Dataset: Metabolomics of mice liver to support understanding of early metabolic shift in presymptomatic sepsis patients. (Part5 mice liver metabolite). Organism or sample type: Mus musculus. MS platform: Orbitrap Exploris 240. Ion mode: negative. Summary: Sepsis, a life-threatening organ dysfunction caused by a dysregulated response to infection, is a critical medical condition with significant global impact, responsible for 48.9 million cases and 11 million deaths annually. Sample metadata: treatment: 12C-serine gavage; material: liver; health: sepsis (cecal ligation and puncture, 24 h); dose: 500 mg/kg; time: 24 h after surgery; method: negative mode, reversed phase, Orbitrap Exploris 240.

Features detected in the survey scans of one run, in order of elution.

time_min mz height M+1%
12.66 324.908 2.9e4 -
12.66 117.000 2.8e4 -
12.68 372.901 4.3e4 -
12.68 208.977 3.2e4 -
12.68 348.839 2.8e4 -
12.69 193.839 3.6e4 -
12.70 667.705 4.3e4 -
12.70 327.906 3.6e4 -
12.70 335.881 3.3e4 -
12.70 177.952 3.1e4 -
12.70 221.842 3.0e4 -
12.71 349.903 4.7e4 -
12.71 101.981 3.7e4 -
12.71 123.911 3.6e4 -
12.71 591.763 3.3e4 -
12.71 369.877 3.3e4 -
12.72 793.691 4.4e4 -
12.72 250.884 3.5e4 -
12.72 202.929 3.2e4 -
12.72 237.959 3.0e4 -
12.74 191.932 5.5e4 -
12.74 417.849 3.5e4 -
12.75 276.896 3.9e4 -
12.75 204.897 3.1e4 -
12.76 223.901 1.3e5 -
12.76 154.974 3.1e4 -
12.77 102.933 6.8e4 -
12.77 271.874 4.3e4 -
12.77 288.936 4.2e4 -
12.77 157.863 3.8e4 -
12.77 260.902 3.7e4 -
12.77 146.884 3.4e4 -
12.77 84.991 3.0e4 -
12.78 219.951 1.1e5 -
12.78 512.829 3.1e4 -
12.78 466.834 3.1e4 -
12.78 236.920 2.8e4 -
12.79 278.890 4.9e4 -
12.79 147.942 4.2e4 -
12.79 342.854 3.6e4 -
12.79 679.705 3.5e4 -
12.79 225.905 3.4e4 -
12.80 407.879 3.8e4 -
12.80 204.974 3.3e4 -
12.80 539.826 3.2e4 -
12.80 284.878 2.9e4 -
12.81 308.864 4.0e4 -
12.81 348.839 3.7e4 -
12.81 553.876 3.5e4 -
12.81 206.966 3.3e4 -
12.81 516.823 3.2e4 -
12.81 218.868 3.2e4 -
12.81 159.887 3.2e4 -
12.81 498.850 3.1e4 -
12.81 690.750 3.1e4 -
12.82 187.889 4.1e4 -
12.82 147.939 3.7e4 -
12.82 250.884 3.6e4 -
12.82 290.890 3.1e4 -
12.83 365.884 3.9e4 -
12.83 244.884 3.1e4 -
12.83 488.778 3.0e4 -
12.85 219.951 1.7e5 -
12.85 223.901 1.4e5 -
12.85 515.823 1.1e5 -
12.85 527.808 6.9e4 -
12.85 251.915 5.8e4 -
12.85 500.784 5.3e4 -
12.85 418.846 4.9e4 -
12.85 251.938 4.8e4 -
12.85 174.926 4.7e4 -
12.85 350.858 4.2e4 -
12.85 246.908 4.1e4 -
12.85 203.074 3.8e4 -
12.85 218.952 3.8e4 -
12.85 297.925 3.8e4 -
12.85 678.796 3.4e4 -
12.85 624.707 3.3e4 -
12.85 130.984 3.3e4 -
12.85 195.855 3.3e4 -
12.85 217.859 3.0e4 -
12.85 178.961 2.9e4 -
12.86 191.932 4.7e4 -
12.86 199.887 3.9e4 -
12.86 217.872 3.2e4 -
12.86 561.866 3.0e4 -
12.87 224.909 4.4e4 -
12.87 556.720 3.8e4 -
12.87 624.755 3.6e4 -
12.87 594.838 3.5e4 -
12.87 343.893 3.2e4 -
12.87 539.826 2.8e4 -
12.88 155.897 3.2e4 -
12.88 191.843 2.9e4 -
12.89 149.004 4.7e4 -
12.89 468.816 4.4e4 -
12.90 340.203 4.4e4 -
12.90 611.718 4.2e4 -
12.90 748.723 4.0e4 -
12.90 266.896 4.0e4 -
12.90 579.813 4.0e4 -
12.92 489.826 5.2e4 -
12.92 478.777 4.4e4 -
12.92 216.871 3.9e4 -
12.92 274.960 3.8e4 -
12.92 221.842 3.4e4 -
12.92 192.890 3.2e4 -
12.93 550.799 5.7e4 -
12.93 233.890 4.1e4 -
12.93 166.994 3.7e4 -
12.93 679.705 3.5e4 -
12.93 617.768 3.2e4 -
12.94 223.901 1.5e5 -
12.94 102.934 8.9e4 -
12.94 165.894 5.7e4 -
12.94 235.827 4.6e4 -
12.94 174.926 4.5e4 -
12.94 114.949 4.1e4 -
12.94 171.947 4.0e4 -
12.94 525.771 3.8e4 -
12.94 669.749 3.4e4 -
12.94 343.893 3.2e4 -
12.94 260.902 3.2e4 -
12.94 860.677 2.8e4 -
12.96 474.781 4.4e4 -
12.96 145.924 3.7e4 -
12.96 778.711 3.4e4 -
12.96 328.891 3.3e4 -
12.96 231.924 2.9e4 -
12.97 285.853 3.8e4 -
12.97 526.810 3.4e4 -
12.97 497.813 3.0e4 -
12.98 522.776 3.1e4 -
12.99 297.925 3.8e4 -
13.00 477.141 7.2e4 -
13.00 147.942 3.8e4 -
13.00 306.908 3.5e4 -
13.01 766.053 8.5e4 -
13.01 260.981 2.9e4 -
13.02 474.192 1.1e5 -
13.02 536.166 6.3e4 -
13.02 487.170 6.2e4 -
13.02 429.267 4.4e4 -
13.02 790.696 3.5e4 -
13.02 541.824 3.1e4 -
13.02 319.890 3.1e4 -
13.03 270.971 4.8e4 -
13.03 276.896 3.9e4 -
13.03 450.843 3.4e4 -
13.03 191.946 3.3e4 -
13.04 756.024 3.2e4 -
13.04 100.953 3.2e4 -
13.04 335.881 3.2e4 -
13.04 324.908 2.9e4 -
13.05 417.850 3.4e4 -
13.06 102.934 6.7e4 -
13.06 357.922 4.6e4 -
13.06 598.855 4.0e4 -
13.06 248.922 2.9e4 -
13.06 75.009 2.9e4 -
13.08 293.179 3.0e4 -
13.09 327.831 5.0e4 -
13.09 582.881 4.3e4 -
13.09 224.909 3.5e4 -
13.09 204.974 3.3e4 -
13.09 116.907 2.9e4 -
13.10 610.810 3.9e4 -
13.10 166.994 3.0e4 -
13.11 181.907 3.5e4 -
13.11 202.929 3.3e4 -
13.12 172.894 4.7e4 -
13.12 155.897 3.6e4 -
13.12 320.833 2.8e4 -
13.12 630.764 2.8e4 -
13.13 168.836 3.6e4 -
13.13 342.854 3.5e4 -
13.13 318.798 3.4e4 -
13.13 669.749 3.4e4 -
13.13 624.708 3.3e4 -
13.13 154.974 3.1e4 -
13.14 193.839 3.5e4 -
13.14 407.879 3.3e4 -
13.14 238.859 3.0e4 -
13.14 594.838 3.0e4 -
13.14 221.842 2.9e4 -
13.15 349.867 5.6e4 -
13.15 123.911 3.1e4 -
13.15 793.692 3.0e4 -
13.16 507.835 3.6e4 -
13.16 157.863 3.1e4 -
13.16 192.890 2.9e4 -
13.17 766.697 3.3e4 -
13.19 223.901 1.2e5 -
13.19 462.878 7.1e4 -
13.19 464.803 4.7e4 -
13.19 557.815 3.5e4 -
13.21 244.884 4.8e4 -
13.21 611.718 3.7e4 -
13.22 248.922 2.8e4 -
13.23 146.931 1.7e5 -
